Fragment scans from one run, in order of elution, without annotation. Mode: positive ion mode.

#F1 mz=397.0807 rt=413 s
s > 30 %: 128.0530; 135.1156; 157.1099; 226.2532; 238.1331; 279.3030; 285.0508; 291.1783; 307.1786; 327.2615; 334.0844; 336.9734; 349.1158; 349.9974; 351.1386; 360.0587; 363.2282; 368.0712; 377.1985; 379.0991; 380.1375; 383.3631

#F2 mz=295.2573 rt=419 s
s > 30 %: 109.1386; 155.0586; 193.0805; 277.1534
m 10–30 %: 137.0802; 189.1484; 207.0699; 263.1208; 278.0971
w ≤ 10 %: 121.0686; 125.0928; 147.0877; 151.1086; 153.0514; 163.0794; 165.0926; 167.0349; 175.0672; 208.0905; 217.1355; 235.1577; 245.0915

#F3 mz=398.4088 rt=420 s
s > 30 %: 382.2281; 396.2721
m 10–30 %: 210.2375; 280.1870; 304.1894; 381.2262
w ≤ 10 %: 226.0429; 251.1779; 313.2253; 330.7405; 337.1943; 337.9078; 352.1116; 353.0535; 356.1114; 361.1107; 363.1287; 364.1248; 379.1204; 379.3237; 380.2316; 396.4006

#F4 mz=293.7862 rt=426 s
s > 30 %: 137.1647; 183.0298; 205.1011; 261.1083
m 10–30 %: 109.1219; 151.0834; 153.0475; 155.1049; 159.0755; 187.0801; 193.0524; 221.0820; 223.0992
w ≤ 10 %: 121.0997; 133.0556; 135.0300; 161.1012; 169.0708; 176.9782; 184.0710; 215.1209; 219.1305

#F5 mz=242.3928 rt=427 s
s > 30 %: 112.0979; 224.1645
m 10–30 %: 124.1382; 196.1839
w ≤ 10 %: 121.0917; 136.0746; 138.0894; 150.1155; 155.1250; 206.1918; 213.2444; 222.1040; 222.9309; 223.7982; 224.8355

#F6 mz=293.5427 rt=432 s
s > 30 %: 183.0500; 209.1209
m 10–30 %: 109.1354; 125.0354; 137.1432; 155.0868; 177.0647; 201.1304; 205.0779; 210.0774; 219.0641; 221.0599; 233.1914; 261.1729; 275.1489
w ≤ 10 %: 121.1454; 133.0937; 149.1111; 163.1944; 175.0419; 193.1062; 208.1738

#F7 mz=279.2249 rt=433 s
s > 30 %: 195.0795; 261.1409
m 10–30 %: 113.0605; 137.0220; 154.9902; 177.0957; 192.9430; 208.1151; 218.9595; 219.9850; 221.1490; 237.1157; 259.0977; 259.2713; 262.1694; 268.1632
w ≤ 10 %: 131.9900; 149.9279; 188.8973; 229.9274; 241.2363; 245.1465

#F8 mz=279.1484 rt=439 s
s > 30 %: 135.0136; 155.0529; 194.9828; 219.0362; 261.1028
m 10–30 %: 118.9872; 136.0760; 146.0972; 149.0530; 151.0005; 163.0705; 191.1990; 192.0844; 208.0305; 238.1604; 240.9915; 243.0896; 248.1361; 259.2297; 260.0677; 269.0223; 276.1182

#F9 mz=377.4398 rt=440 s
s > 30 %: 359.1789
m 10–30 %: 313.0762; 333.2176; 357.2179; 358.1795; 360.1785
w ≤ 10 %: 165.0200; 196.9872; 209.0297; 247.1012; 248.0271; 250.0088; 251.1383; 273.1393; 279.1168; 293.1229; 316.1515; 329.1960; 332.1707; 341.1329; 347.2380; 361.1640

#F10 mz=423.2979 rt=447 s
s > 30 %: 403.1909; 405.2551
m 10–30 %: 249.1501; 263.0873; 267.1277; 283.1084; 307.2030; 325.1064; 335.1380; 353.1683; 375.2435; 377.2286; 386.1347; 387.2012; 404.1216; 406.1795
w ≤ 10 %: 265.1130; 305.1323; 311.1613; 359.1826; 363.2058; 379.2346

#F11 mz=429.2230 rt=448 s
s > 30 %: 215.0167; 297.0532; 325.1029; 327.0867; 369.0798; 409.2094; 410.2292; 411.2561
m 10–30 %: 279.0427; 309.1983; 326.0874; 329.1450; 331.0678; 349.1971; 353.1869; 370.2130; 384.1349; 391.2511; 392.1721; 393.1725; 397.2539; 412.1263

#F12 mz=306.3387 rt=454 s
s > 30 %: 288.1722
m 10–30 %: 178.0777; 289.1618

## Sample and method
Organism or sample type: Fungi
Instrument: amaZon X
Preparation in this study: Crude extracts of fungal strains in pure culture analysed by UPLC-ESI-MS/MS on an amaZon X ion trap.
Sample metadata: method: UPLC-ESI-MS/MS, amaZon X; setting: root endosphere isolate; material: crude extract of pure fungal culture
Study: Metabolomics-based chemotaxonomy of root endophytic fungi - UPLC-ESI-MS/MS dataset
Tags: Endophytes, Fungi
